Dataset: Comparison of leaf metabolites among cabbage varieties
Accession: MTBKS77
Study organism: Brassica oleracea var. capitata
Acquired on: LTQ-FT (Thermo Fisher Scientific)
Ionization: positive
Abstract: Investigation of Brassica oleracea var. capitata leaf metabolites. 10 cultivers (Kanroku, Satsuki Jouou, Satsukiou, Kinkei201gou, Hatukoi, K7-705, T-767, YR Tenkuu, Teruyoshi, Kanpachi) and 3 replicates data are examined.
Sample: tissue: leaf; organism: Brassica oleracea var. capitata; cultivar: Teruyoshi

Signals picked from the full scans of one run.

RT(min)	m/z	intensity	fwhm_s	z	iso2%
56.09	611.268	3.9e3	23	-	-
56.09	818.377	3.7e3	14	-	-
56.11	810.340	2.2e4	22	2	-
56.11	309.986	9.3e3	12	-	-
56.11	609.221	5.3e3	14	-	-
56.11	534.937	4.1e3	16	-	-
56.11	810.978	4.1e3	36	-	-
56.11	1122.555	2.8e3	14	-	-
56.11	611.311	2.4e3	17	-	-
56.11	1360.715	2.0e3	8	-	-
56.14	313.992	7.7e3	20	-	-
56.14	835.412	5.9e3	16	-	-
56.14	822.411	4.7e3	28	-	-
56.14	1124.801	2.4e3	6	-	-
56.17	829.893	3.9e3	16	-	-
56.17	308.993	1.9e3	8	-	-
56.19	609.229	9.1e3	39	-	-
56.19	540.622	2.4e3	12	-	-
56.22	265.954	3.4e4	37	-	-
56.22	269.948	8.5e3	8	-	-
56.22	1220.568	6.7e3	23	-	-
56.22	811.942	4.1e3	26	-	-
56.22	610.319	3.3e3	22	-	-
56.22	625.253	3.2e3	34	-	-
56.24	267.951	3.1e4	22	-	-
56.24	1495.754	6.0e3	14	-	-
56.24	1118.653	4.7e3	37	-	-
56.24	265.948	3.7e3	31	-	-
56.24	1103.638	3.0e3	17	-	-
56.24	812.381	2.9e3	19	-	-
56.24	1234.555	2.7e3	14	-	-
56.24	380.022	2.6e3	11	-	-
56.27	1218.464	2.9e3	16	-	-
56.27	311.983	1.4e3	12	-	-
56.29	312.998	1.4e4	13	-	-
56.29	829.390	6.9e3	20	-	-
56.29	1114.523	5.2e3	17	-	-
56.29	812.922	4.3e3	28	-	-
56.29	223.543	4.1e3	28	-	-
56.29	626.345	3.9e3	22	-	-
56.29	1123.796	3.2e3	17	-	-
56.29	1115.490	3.0e3	9	-	-
56.29	310.975	2.7e3	19	-	-
56.32	308.004	3.6e4	36	-	-
56.35	1080.223	5.4e3	22	-	-
56.35	380.039	2.5e3	19	-	-
56.40	1115.022	5.5e3	11	-	-
56.40	819.400	4.6e3	11	-	-
56.40	1280.559	3.6e3	25	-	-
56.40	821.860	3.2e3	23	-	-
56.40	818.938	2.3e3	16	-	-
56.42	1125.545	4.1e3	37	-	-
56.45	312.991	3.1e3	22	-	-
56.48	236.184	3.3e4	35	-	-
56.48	309.986	6.8e3	19	-	-
56.48	235.185	4.0e3	42	-	-
56.50	1217.607	2.0e3	14	-	-
56.50	811.962	1.8e3	19	-	-
56.58	312.998	1.4e4	17	-	-
56.58	818.899	6.0e3	14	-	-
56.61	1114.980	2.1e3	19	-	-
56.63	821.893	3.2e3	25	-	-
56.66	380.032	1.3e4	13	-	-
56.66	1218.478	3.7e3	20	-	-
56.71	311.002	3.9e4	11	-	-
56.76	1115.023	3.4e3	13	-	-
56.79	269.949	5.9e3	8	-	-
56.82	309.005	2.8e4	10	-	-
56.82	821.391	3.5e3	6	-	-
